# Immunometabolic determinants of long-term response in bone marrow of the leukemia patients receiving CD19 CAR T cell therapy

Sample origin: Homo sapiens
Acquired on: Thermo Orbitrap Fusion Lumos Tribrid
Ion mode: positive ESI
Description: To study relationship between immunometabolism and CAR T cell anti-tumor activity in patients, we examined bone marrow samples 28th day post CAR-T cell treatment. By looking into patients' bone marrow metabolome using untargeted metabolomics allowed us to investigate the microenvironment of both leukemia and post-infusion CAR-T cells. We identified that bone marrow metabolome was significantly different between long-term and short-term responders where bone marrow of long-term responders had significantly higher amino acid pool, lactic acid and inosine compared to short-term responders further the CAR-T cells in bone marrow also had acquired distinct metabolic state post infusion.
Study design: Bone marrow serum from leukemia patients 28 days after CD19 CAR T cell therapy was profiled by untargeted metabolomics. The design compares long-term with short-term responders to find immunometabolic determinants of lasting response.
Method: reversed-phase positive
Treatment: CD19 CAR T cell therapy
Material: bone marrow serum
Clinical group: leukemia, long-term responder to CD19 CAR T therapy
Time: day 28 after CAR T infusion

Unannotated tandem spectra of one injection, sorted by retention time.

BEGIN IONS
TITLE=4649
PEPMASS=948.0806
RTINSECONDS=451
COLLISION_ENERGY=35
120.080 2
129.102 9
178.290 2
213.086 3
240.134 2
314.134 3
932.927 2
933.075 3
933.219 3
933.360 4
933.504 7
933.644 5
933.788 7
933.931 4
934.074 3
941.650 2
941.790 2
941.935 3
945.365 4
945.505 4
945.648 6
945.795 5
945.936 3
946.079 2
946.222 2
948.081 100
END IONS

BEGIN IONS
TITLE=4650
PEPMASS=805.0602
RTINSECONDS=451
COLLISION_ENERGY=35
120.081 3
129.102 5
178.286 2
187.108 15
215.103 2
228.098 1
778.049 2
778.175 2
799.314 1
799.436 1
801.180 1
802.562 3
802.684 2
802.811 3
802.939 2
803.062 4
803.190 2
805.062 100
END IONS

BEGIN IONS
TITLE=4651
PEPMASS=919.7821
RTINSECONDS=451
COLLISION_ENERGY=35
120.081 2
129.102 8
149.610 2
149.620 2
187.108 15
215.103 3
228.098 2
888.912 2
889.057 2
889.200 2
889.343 4
894.903 2
903.496 2
904.779 2
904.925 2
913.357 3
917.069 2
917.210 2
917.358 4
917.499 6
917.638 3
919.786 100
END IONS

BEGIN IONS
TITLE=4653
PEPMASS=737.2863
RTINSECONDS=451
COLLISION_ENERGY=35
120.080 21
129.102 30
171.112 9
178.288 15
187.107 16
213.086 13
726.058 14
726.169 14
726.281 39
726.394 29
726.503 41
726.615 38
726.727 26
726.838 10
729.616 10
729.724 9
731.163 10
731.276 16
732.725 14
732.841 10
735.507 22
735.620 33
735.730 36
737.288 100
END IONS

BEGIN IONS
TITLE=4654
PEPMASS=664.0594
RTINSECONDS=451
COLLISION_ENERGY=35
120.080 3
129.102 4
178.284 2
187.107 3
653.654 3
653.753 3
653.854 5
653.953 6
654.054 5
654.154 4
654.255 4
654.354 2
658.354 2
659.353 2
659.556 3
659.654 3
659.858 2
660.956 3
662.057 3
662.157 6
662.257 6
662.356 4
662.458 5
662.557 2
664.058 100
END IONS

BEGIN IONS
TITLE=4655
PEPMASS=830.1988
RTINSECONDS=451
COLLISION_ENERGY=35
120.080 5
129.102 12
171.112 3
178.288 9
187.107 5
213.086 5
314.134 3
816.567 4
816.816 8
816.940 10
817.066 17
817.190 12
817.315 12
817.442 5
817.564 3
824.319 4
825.315 3
827.318 5
827.445 13
827.569 10
827.695 12
827.821 14
827.944 6
828.073 4
830.195 100
END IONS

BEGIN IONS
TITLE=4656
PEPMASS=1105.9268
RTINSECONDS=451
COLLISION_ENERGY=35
122.861 2
122.879 3
122.898 2
122.916 2
122.935 1
129.102 4
178.287 3
213.086 2
240.134 1
314.134 2
1069.076 2
1069.247 2
1069.574 1
1069.749 1
1072.905 1
1088.252 3
1088.419 2
1088.583 3
1088.753 3
1088.921 2
1089.080 2
1089.244 2
1095.919 1
1096.082 1
1098.255 1
1098.420 3
1098.583 2
1098.754 2
1098.919 1
1102.754 2
1102.921 4
1103.083 3
1103.255 2
1103.423 3
1103.594 2
1105.925 100
END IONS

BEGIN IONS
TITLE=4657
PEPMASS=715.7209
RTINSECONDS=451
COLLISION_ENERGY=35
120.081 3
129.102 5
149.615 2
187.108 18
215.103 3
713.610 2
713.722 4
713.833 2
713.943 3
714.055 2
714.168 2
715.723 100
END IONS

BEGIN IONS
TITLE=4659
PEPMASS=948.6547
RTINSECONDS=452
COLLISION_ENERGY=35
129.102 21
178.291 13
213.086 8
314.134 8
932.931 6
933.074 8
933.213 7
933.360 8
933.501 9
933.643 13
933.787 16
933.930 10
934.071 6
939.787 5
941.644 6
941.782 5
945.363 5
945.504 12
945.651 10
945.789 15
945.934 10
946.076 10
946.208 7
946.359 5
948.651 100
END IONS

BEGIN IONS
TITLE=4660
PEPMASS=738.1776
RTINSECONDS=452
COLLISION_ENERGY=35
120.080 11
129.102 19
178.289 22
187.107 12
213.086 9
724.612 7
726.059 12
726.168 9
726.281 13
726.393 19
726.503 37
726.616 21
726.727 18
726.839 14
726.950 10
730.836 6
732.505 6
732.729 10
732.946 7
733.060 7
733.169 8
735.509 8
735.617 8
735.730 20
735.840 25
735.952 14
736.061 11
736.175 7
738.175 100
END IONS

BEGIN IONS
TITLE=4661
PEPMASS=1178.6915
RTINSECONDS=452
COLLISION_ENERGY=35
126.055 20
138.055 17
144.066 15
186.076 29
204.087 38
217.082 17
274.092 100
292.103 34
1097.595 22
1121.672 17
1121.797 21
1121.922 27
1122.048 27
1122.173 21
1122.298 14
1142.053 14
1142.178 21
1142.304 20
1142.431 14
1178.691 33
END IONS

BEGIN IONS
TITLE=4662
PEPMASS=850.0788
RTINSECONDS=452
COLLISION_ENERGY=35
120.080 5
129.102 9
178.291 9
213.086 4
830.068 4
830.447 4
835.323 5
839.322 6
839.443 11
839.572 14
839.697 7
839.824 9
840.812 5
840.947 6
841.071 4
842.822 4
842.945 9
843.073 16
843.197 24
843.322 19
843.447 12
843.573 11
843.829 7
844.451 5
845.321 6
845.449 6
845.572 7
845.826 5
847.453 5
847.575 9
847.699 16
847.826 11
847.954 11
848.079 12
848.203 8
850.076 100
END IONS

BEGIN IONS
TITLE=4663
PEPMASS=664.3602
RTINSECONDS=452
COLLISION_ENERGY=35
120.080 10
129.102 13
149.600 6
149.611 9
149.621 8
187.107 7
213.086 5
586.719 5
639.357 6
653.653 13
653.752 14
653.854 17
653.954 19
654.055 19
654.154 13
656.851 5
658.156 8
659.356 5
660.557 6
661.958 5
662.056 15
662.158 9
662.257 10
662.357 19
662.456 13
662.556 6
662.659 9
662.859 6
664.358 100
END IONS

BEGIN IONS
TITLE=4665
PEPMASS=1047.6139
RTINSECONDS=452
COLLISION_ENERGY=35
126.055 23
138.055 16
144.065 16
161.092 14
186.076 31
189.087 15
204.086 44
217.082 21
274.092 100
292.103 33
997.263 13
997.374 17
997.489 13
END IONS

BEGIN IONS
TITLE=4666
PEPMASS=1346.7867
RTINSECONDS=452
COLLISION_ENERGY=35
126.055 19
138.055 17
144.065 16
186.076 28
204.086 30
217.082 13
274.092 66
292.103 24
1097.594 30
1098.596 17
1281.618 14
1281.764 17
1281.905 23
1282.052 25
1282.194 20
1282.338 21
1304.769 12
1304.912 20
1305.056 33
1305.201 30
1305.344 35
1305.487 26
1305.632 18
1305.777 12
1346.784 100
END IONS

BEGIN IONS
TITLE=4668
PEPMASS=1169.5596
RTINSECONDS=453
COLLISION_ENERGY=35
126.055 21
144.065 15
186.076 28
204.086 38
217.082 18
274.092 100
292.103 35
1026.556 38
1027.558 20
1112.788 28
1112.915 35
1113.041 38
1113.167 25
1113.291 19
1133.045 20
1133.171 19
1133.297 21
1133.423 19
1169.559 30
END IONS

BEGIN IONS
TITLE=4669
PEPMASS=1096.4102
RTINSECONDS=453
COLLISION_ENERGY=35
121.822 3
121.850 3
149.605 3
149.615 4
149.625 3
161.091 9
189.086 6
217.081 10
288.118 5
316.114 3
838.439 4
937.505 4
1076.271 4
1076.398 5
1076.528 3
1076.652 4
1085.026 6
1085.150 8
1085.280 7
1085.404 9
1085.528 10
1085.656 6
1085.781 4
1090.778 3
1091.280 4
1094.036 4
1094.282 3
1094.407 4
1094.660 5
1096.407 100
END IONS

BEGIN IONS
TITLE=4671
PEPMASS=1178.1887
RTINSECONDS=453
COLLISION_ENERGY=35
126.054 21
138.054 17
178.287 23
186.076 30
204.086 46
217.081 17
274.091 100
292.102 35
1097.593 26
1098.594 15
1121.545 17
1121.669 16
1121.791 30
1121.921 31
1122.043 15
1122.170 23
1142.173 16
1142.300 18
1142.427 14
1178.184 16
END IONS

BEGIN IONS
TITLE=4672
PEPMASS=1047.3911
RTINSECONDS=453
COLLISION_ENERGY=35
126.054 23
138.054 16
144.065 17
161.091 16
178.285 19
186.076 27
189.086 13
204.086 46
217.081 20
274.091 100
292.102 37
366.138 12
997.150 22
997.263 21
997.485 15
END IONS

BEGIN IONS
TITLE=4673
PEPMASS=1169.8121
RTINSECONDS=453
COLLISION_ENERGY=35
126.055 21
138.055 17
144.065 17
186.076 30
204.086 37
217.082 17
274.092 100
292.103 34
1026.556 39
1027.557 18
1112.789 26
1112.914 27
1113.039 42
1113.165 39
1113.291 33
1113.416 18
1133.296 24
1133.421 18
1133.548 17
1169.808 29
END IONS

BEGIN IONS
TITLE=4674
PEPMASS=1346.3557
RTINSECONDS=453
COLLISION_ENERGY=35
121.028 13
126.055 26
138.055 27
144.065 23
178.287 21
186.076 38
204.086 47
217.082 18
274.092 100
292.103 37
366.139 13
1097.594 55
1098.597 27
1281.621 32
1281.765 38
1281.908 50
1282.053 62
1282.198 37
1304.770 34
1304.913 45
1305.057 75
1305.203 80
1305.350 62
1346.352 70
END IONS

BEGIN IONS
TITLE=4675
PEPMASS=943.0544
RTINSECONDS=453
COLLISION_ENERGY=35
126.054 19
138.054 15
144.065 11
149.609 12
149.620 11
161.092 20
167.033 10
186.076 31
189.086 13
204.086 43
217.081 18
274.092 100
292.103 35
366.139 10
897.839 11
END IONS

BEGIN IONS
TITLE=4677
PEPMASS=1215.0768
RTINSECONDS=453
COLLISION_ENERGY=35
126.055 18
167.034 13
186.076 17
204.086 24
217.082 13
274.092 100
275.095 13
292.103 32
1097.595 20
1098.597 12
1178.313 20
1178.440 20
1178.566 21
1178.690 24
1178.815 19
1178.942 13
1215.078 34
END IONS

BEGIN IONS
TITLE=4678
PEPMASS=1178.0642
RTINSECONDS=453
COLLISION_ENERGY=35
126.055 21
138.054 15
144.065 16
178.282 17
178.292 35
186.076 31
204.086 48
217.082 19
274.092 100
292.102 37
366.139 13
1097.594 31
1098.596 14
1121.546 17
1121.668 29
1121.797 19
1121.921 30
1122.049 15
1122.174 14
1141.924 12
1142.175 16
END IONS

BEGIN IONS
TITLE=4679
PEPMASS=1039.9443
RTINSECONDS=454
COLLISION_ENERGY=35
126.055 20
138.055 17
144.065 17
178.290 32
186.076 33
204.086 47
217.082 19
274.092 100
292.103 38
366.139 13
989.372 31
989.597 15
1007.601 16
1026.558 27
1027.560 13
1039.941 17
END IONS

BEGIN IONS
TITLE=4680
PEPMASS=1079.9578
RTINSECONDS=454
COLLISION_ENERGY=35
126.055 15
167.033 12
186.076 16
204.086 23
217.081 12
274.091 100
275.095 12
292.102 37
1079.956 13
END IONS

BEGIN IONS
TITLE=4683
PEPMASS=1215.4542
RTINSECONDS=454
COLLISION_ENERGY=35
126.054 17
167.033 11
178.291 14
186.076 14
204.086 24
217.081 12
274.091 100
275.095 12
292.102 29
1097.592 22
1158.433 12
1178.436 16
1178.561 23
1178.687 18
1178.812 13
1178.939 22
1215.452 16
END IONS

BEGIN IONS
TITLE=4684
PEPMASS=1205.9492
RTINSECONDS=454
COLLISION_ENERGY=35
126.055 16
167.034 14
178.286 16
186.076 16
204.086 24
217.082 14
274.092 100
292.103 34
1026.556 29
1027.559 15
1113.041 14
1133.294 15
1149.553 21
1169.431 13
1169.557 37
1169.683 22
1169.807 21
1169.934 24
1170.061 17
1205.945 37
END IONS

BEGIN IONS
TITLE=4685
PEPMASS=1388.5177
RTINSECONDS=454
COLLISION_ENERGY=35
121.028 11
126.055 21
138.055 15
144.065 13
167.034 13
178.285 9
186.076 23
197.044 11
204.086 30
217.082 14
274.092 87
275.095 11
292.103 27
1097.594 33
1098.596 21
1300.666 8
1305.202 10
1305.347 10
1323.633 13
1323.780 10
1346.350 19
1346.497 41
1346.641 40
1346.783 63
1346.930 60
1347.074 34
1347.218 36
1347.364 20
1388.516 100
END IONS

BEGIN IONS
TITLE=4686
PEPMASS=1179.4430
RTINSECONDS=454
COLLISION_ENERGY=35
126.054 22
138.054 17
144.065 12
178.288 100
186.076 38
189.087 11
204.086 34
217.081 18
274.091 88
292.102 27
968.712 12
1097.592 22
1098.588 19
1111.167 13
1116.891 12
1122.046 15
1122.169 32
1122.295 34
1122.548 12
1142.424 36
1142.552 27
END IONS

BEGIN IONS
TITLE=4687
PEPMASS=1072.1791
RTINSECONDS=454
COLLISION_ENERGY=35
126.055 16
138.055 10
178.290 24
186.076 14
197.044 9
204.086 25
217.082 10
274.092 100
275.095 12
292.103 35
1026.558 22
1027.563 11
1072.175 19
END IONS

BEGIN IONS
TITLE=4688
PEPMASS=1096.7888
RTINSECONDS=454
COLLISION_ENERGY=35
121.836 6
149.601 9
149.611 14
149.622 12
149.632 7
161.092 11
189.087 11
217.081 14
316.114 6
810.448 6
838.440 7
937.507 6
1076.518 5
1076.651 6
1085.026 12
1085.277 9
1085.401 20
1085.527 7
1085.779 11
1090.645 6
1090.898 5
1091.034 5
1093.031 6
1093.809 7
1094.787 5
1096.785 100
END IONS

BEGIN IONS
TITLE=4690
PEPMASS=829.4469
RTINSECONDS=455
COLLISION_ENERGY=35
120.080 4
129.102 12
178.286 15
187.107 4
213.086 4
802.059 3
814.935 4
816.566 4
816.939 11
817.065 10
817.190 12
817.315 11
820.560 3
820.686 4
820.813 3
823.943 5
824.066 4
824.565 4
825.191 3
827.319 12
827.445 11
827.569 16
827.697 9
827.820 7
827.941 8
829.445 100
END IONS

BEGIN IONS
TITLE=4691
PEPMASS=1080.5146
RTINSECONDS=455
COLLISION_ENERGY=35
126.054 16
161.091 9
178.289 59
186.076 14
204.086 25
217.082 13
274.092 100
275.095 10
292.103 30
1029.829 9
1047.613 12
END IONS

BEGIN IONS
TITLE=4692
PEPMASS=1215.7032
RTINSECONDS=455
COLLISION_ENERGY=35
121.028 10
126.055 15
138.054 10
167.034 11
186.076 14
204.086 23
217.082 11
274.092 100
275.095 17
292.103 31
1097.597 19
1098.599 13
1121.921 12
1122.297 12
1158.690 10
1178.565 19
1178.688 22
1178.816 28
1178.943 16
1179.067 11
END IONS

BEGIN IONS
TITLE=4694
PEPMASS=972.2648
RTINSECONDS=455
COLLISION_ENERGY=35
126.054 12
138.055 8
149.601 12
149.611 16
149.622 13
161.092 13
186.076 11
197.044 10
204.086 28
217.081 13
274.092 100
275.095 13
292.103 33
END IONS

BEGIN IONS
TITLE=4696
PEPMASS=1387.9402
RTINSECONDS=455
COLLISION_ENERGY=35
121.028 12
126.054 25
138.055 16
144.065 14
167.033 14
178.290 10
186.076 25
204.086 35
217.082 17
274.092 100
292.103 28
1097.595 42
1098.599 18
1281.767 14
1281.914 10
1282.051 11
1282.203 11
1300.672 10
1305.060 15
1323.349 14
1323.494 22
1323.788 12
1346.208 15
1346.355 31
1346.498 42
1346.643 82
1346.791 95
1346.935 54
1347.083 17
1387.933 40
END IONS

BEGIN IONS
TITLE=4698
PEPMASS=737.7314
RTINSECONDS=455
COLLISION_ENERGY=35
120.080 2
129.102 3
171.112 1
187.107 2
213.086 1
724.502 1
726.280 5
726.391 6
726.503 4
726.615 7
726.726 3
726.836 1
729.393 1
729.616 1
729.841 1
730.730 2
731.063 2
731.510 1
732.622 1
735.618 6
735.728 5
735.839 3
735.950 5
736.065 3
736.174 2
737.730 100
END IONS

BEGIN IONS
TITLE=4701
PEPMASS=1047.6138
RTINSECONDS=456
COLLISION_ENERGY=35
126.054 23
138.054 19
144.065 12
178.287 26
186.076 28
204.086 51
217.081 19
274.091 100
275.095 11
292.102 36
997.261 19
997.485 11
997.709 15
1015.600 13
1038.010 11
1042.010 13
END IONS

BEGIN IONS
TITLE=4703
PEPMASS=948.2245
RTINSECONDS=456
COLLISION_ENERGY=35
129.102 8
171.112 2
178.287 3
213.086 3
314.134 3
916.642 3
916.779 2
919.921 2
933.072 5
933.357 5
933.501 5
933.643 8
933.785 4
933.929 2
934.075 2
935.497 3
939.932 2
941.646 4
944.356 2
944.715 3
945.363 4
945.508 6
945.646 5
945.793 4
945.933 6
946.072 4
946.224 2
948.222 100
END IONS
